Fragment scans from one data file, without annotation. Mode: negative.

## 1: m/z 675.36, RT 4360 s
397.12;100
415.13;35
305.11;6
235.05;6
287.06;5
277.25;3

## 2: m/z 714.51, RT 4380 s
279.23;100
255.27;39
452.35;14

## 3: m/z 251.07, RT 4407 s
251.06;100
223.00;12
207.02;8
208.00;5
233.16;5
209.19;3
222.12;3
224.13;2
172.96;2
230.99;1
178.11;1
174.10;1
215.97;1

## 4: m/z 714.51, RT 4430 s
279.23;100
255.21;40
452.30;19

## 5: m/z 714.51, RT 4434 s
279.23;100
255.28;37
452.32;17

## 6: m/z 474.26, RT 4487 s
277.20;100

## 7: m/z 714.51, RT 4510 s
279.24;100
255.16;34
452.30;18

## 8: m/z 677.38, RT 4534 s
397.12;100
415.21;35
235.03;5
279.20;5
305.09;5
287.20;3

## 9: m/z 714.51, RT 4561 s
279.23;100
255.26;33
452.37;17

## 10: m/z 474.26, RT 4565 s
277.20;100

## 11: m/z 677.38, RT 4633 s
397.14;100
415.23;31
305.05;6
235.04;5
279.25;5
287.06;3

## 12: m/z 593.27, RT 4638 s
315.09;100
240.99;52
222.97;31
277.22;30
333.14;12
413.26;3

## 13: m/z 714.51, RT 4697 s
279.23;100
255.30;33
452.25;17

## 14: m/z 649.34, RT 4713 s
603.26;100
341.10;36
602.64;9
323.14;7

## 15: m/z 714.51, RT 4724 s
279.24;100
255.18;36
452.24;16

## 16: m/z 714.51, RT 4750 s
279.24;100
255.16;44
452.39;14

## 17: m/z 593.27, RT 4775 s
277.19;100
413.18;63
315.10;53
240.97;48
278.18;16
414.21;12
223.03;4
316.19;3

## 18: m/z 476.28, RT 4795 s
279.23;100

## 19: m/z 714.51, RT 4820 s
279.23;100
255.23;39
452.31;16

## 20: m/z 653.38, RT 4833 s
397.07;100
415.21;33
235.11;6
305.10;5
287.10;4

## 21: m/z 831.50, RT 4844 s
553.27;100
255.24;55
391.20;54
575.28;25
554.36;24
571.37;23
277.17;21
240.96;18
297.06;18
392.23;12
413.19;10
256.28;10
572.35;7
576.28;6

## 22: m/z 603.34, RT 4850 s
341.08;100
279.23;42
323.03;27
321.12;3

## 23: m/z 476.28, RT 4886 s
279.21;100

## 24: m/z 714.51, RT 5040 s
279.23;100
255.31;40
452.37;17

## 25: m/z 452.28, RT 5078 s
255.20;100

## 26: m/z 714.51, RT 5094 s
279.23;100
255.22;35
452.22;16

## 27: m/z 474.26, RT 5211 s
152.90;100
400.23;80
170.95;17
382.34;5

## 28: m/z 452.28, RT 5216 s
255.18;100

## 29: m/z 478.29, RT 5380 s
281.22;100

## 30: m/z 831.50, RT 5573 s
554.35;100
553.30;63
391.24;57
255.17;40
392.23;39
576.37;28
256.26;24
572.38;23
240.90;20
277.16;20
555.40;17
296.99;16
571.32;13
278.27;11

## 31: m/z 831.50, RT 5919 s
554.32;100
553.31;58
391.21;46
255.22;42
392.21;42
572.35;27
256.25;25
241.00;25
576.28;21
571.25;19
555.25;18
277.19;16
297.09;13
575.23;11

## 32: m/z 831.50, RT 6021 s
554.29;100
553.31;71
391.22;53
255.19;46
392.22;45
256.26;31
572.39;28
571.44;23
576.32;22
277.22;19
240.95;18
555.40;15
296.98;14
413.08;11

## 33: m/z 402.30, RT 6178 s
164.07;100
146.98;23
254.18;18
266.29;12
358.33;4

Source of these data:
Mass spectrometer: LTQ-FT
